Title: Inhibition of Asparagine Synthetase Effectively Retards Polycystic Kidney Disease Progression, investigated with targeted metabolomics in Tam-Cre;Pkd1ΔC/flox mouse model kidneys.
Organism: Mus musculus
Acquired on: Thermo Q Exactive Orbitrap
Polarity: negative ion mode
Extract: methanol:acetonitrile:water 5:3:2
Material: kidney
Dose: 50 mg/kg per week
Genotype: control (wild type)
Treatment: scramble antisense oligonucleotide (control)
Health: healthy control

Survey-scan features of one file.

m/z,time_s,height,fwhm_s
83.025,4,8.5e5,2
83.025,6,9.1e5,2
145.963,7,2.0e6,2
83.025,9,1.0e6,4
145.963,11,2.1e6,4
116.929,11,1.5e6,2
83.025,13,9.3e5,5
145.963,17,2.1e6,9
116.929,19,1.5e6,4
116.929,22,1.4e6,4
83.025,24,8.8e5,4
202.079,25,1.4e6,6
83.025,29,9.2e5,10
116.929,30,1.4e6,5
234.976,31,9.2e5,15
535.084,32,1.1e6,2
145.963,32,2.4e6,5
230.530,32,7.9e5,2
306.961,33,9.0e6,2
246.939,33,5.2e6,2
202.950,33,2.7e6,2
292.945,33,1.9e6,2
247.937,33,1.1e6,2
307.958,33,2.4e6,2
96.960,33,1.1e7,1
505.988,33,1.3e6,3
438.966,33,1.2e6,2
191.020,33,9.2e7,4
173.009,33,1.9e7,3
305.069,33,1.2e7,2
117.019,33,1.1e7,1
129.019,33,6.0e6,3
192.023,33,6.0e6,2
302.534,33,3.2e6,2
85.029,33,1.7e6,3
344.907,33,1.1e6,2
224.023,33,9.3e5,2
306.067,33,8.9e5,2
133.014,34,1.4e7,2
96.960,34,1.2e7,2
111.009,34,5.6e6,2
606.074,34,3.8e6,2
611.145,34,3.7e6,2
565.048,34,3.2e6,2
304.941,34,2.2e6,2
115.004,34,1.4e6,4
194.927,34,1.4e6,2
174.041,34,1.3e6,2
351.057,34,1.3e6,2
204.034,34,1.2e6,3
209.030,34,9.8e5,3
288.987,34,9.7e5,2
145.014,34,7.6e6,2
248.023,34,2.2e6,2
188.056,34,2.0e6,3
161.046,34,1.5e6,2
117.019,34,1.5e7,1
426.022,34,3.8e6,3
101.024,34,2.4e6,1
147.030,34,1.5e6,4
73.030,34,1.0e6,3
117.019,35,1.5e7,2
357.083,35,1.5e6,3
348.087,35,7.4e5,3
96.970,35,7.5e6,1
147.049,35,1.4e6,1
259.022,35,1.0e6,2
171.006,36,9.6e6,2
78.959,36,2.3e6,4
305.045,36,1.2e6,2
146.046,36,4.0e7,2
132.030,36,9.8e6,2
324.094,36,2.0e6,2
445.053,36,1.3e6,2
176.936,36,1.3e6,1
244.023,36,1.2e6,2
273.038,36,1.2e6,2
102.056,36,1.1e6,2
229.012,36,1.0e6,2
140.012,36,8.9e5,1
268.983,36,8.3e5,2
195.051,36,4.5e7,2
96.970,36,1.3e7,1
193.035,36,1.1e7,2
135.030,36,5.8e6,2
134.895,36,5.6e6,2
149.046,36,2.7e6,1
132.946,36,2.5e6,1
80.917,36,2.2e6,1
323.029,36,1.9e6,2
356.099,36,1.6e6,2
245.043,36,1.3e6,2
87.009,36,1.1e6,1
134.943,36,9.9e5,1
175.025,36,1.0e8,2
286.060,36,1.1e7,2
165.040,36,6.2e6,1
115.004,36,3.8e6,1
90.028,36,3.4e6,2
202.079,36,3.0e6,16
246.992,36,2.3e6,2
308.099,36,1.9e6,2
103.015,36,1.2e6,2
371.083,36,1.2e6,2
177.040,36,1.1e6,2
293.069,36,9.2e5,1
89.024,37,9.7e7,1
230.997,37,6.8e6,1
124.991,37,6.6e6,2
187.042,37,4.0e6,1
362.051,37,3.1e6,2
382.550,37,1.9e6,1
136.892,37,1.8e6,2
365.018,37,1.6e6,1
380.062,37,1.2e6,1
163.061,37,1.1e6,2
256.949,37,1.0e6,2
301.024,37,9.1e5,1
186.046,37,9.1e5,1
135.895,37,8.3e5,3
75.009,37,8.2e5,3
119.035,37,8.2e5,2
89.024,37,1.1e8,1
347.040,37,6.8e6,1
168.043,37,6.0e6,1
128.035,37,3.5e6,2
78.919,37,3.1e6,2
87.009,37,2.1e6,1
404.053,37,1.3e6,2
300.040,37,9.6e5,3
304.061,37,7.7e5,2
306.077,37,7.7e7,1
187.072,37,9.5e6,1
140.012,37,5.2e6,2
189.040,37,4.5e6,1
218.035,37,3.6e6,2
258.992,37,2.2e6,2
173.057,37,1.8e6,2
489.143,37,1.7e6,1
338.066,37,1.4e6,2
371.098,37,1.3e6,1
613.160,37,1.2e6,1
89.024,37,8.4e7,2
664.118,37,3.4e6,1
155.010,37,1.0e6,1
323.078,37,9.5e5,2
254.982,38,2.2e7,1
261.007,38,1.2e7,1
166.018,38,6.3e6,2
103.040,38,2.0e6,2
160.062,38,1.7e6,2
228.064,38,1.5e6,2
167.021,38,1.2e7,1
216.099,38,9.8e5,1
196.029,38,7.7e5,2
214.049,39,1.2e7,1
215.033,39,5.7e6,2
292.072,39,1.5e6,1
88.040,39,1.3e6,1
431.091,39,1.2e6,1
292.036,39,8.7e5,1
179.056,39,1.5e7,2
239.077,39,1.3e7,2
225.062,39,7.3e6,2
74.025,39,4.1e6,2
104.035,39,1.8e6,1
254.088,39,1.2e6,2
133.014,39,1.2e6,2
339.063,39,1.1e6,1
175.061,39,9.7e5,2
131.046,39,8.6e5,2
124.007,39,6.9e7,2
346.056,39,3.5e7,1
381.110,39,2.3e7,1
316.117,39,2.1e7,1
302.101,39,1.2e7,1
242.080,39,9.5e6,2
471.070,39,9.2e6,1
249.022,39,7.7e6,1
145.062,39,7.1e6,2
506.125,39,3.5e6,1
631.140,39,2.5e6,1
603.159,39,2.4e6,1
638.213,39,2.0e6,1
402.165,39,1.6e6,1
728.173,39,1.6e6,1
331.128,39,1.5e6,2
763.228,39,1.4e6,1
285.062,39,1.4e6,1
242.997,39,1.3e6,1
499.051,39,9.9e5,1
345.143,39,9.6e5,1
108.012,39,9.2e5,1
573.220,39,8.6e5,1
853.188,39,8.1e5,1
662.102,39,7.0e6,1
540.054,39,1.5e6,1
130.051,39,1.3e6,1
165.019,39,1.2e6,1
258.992,39,1.1e6,1
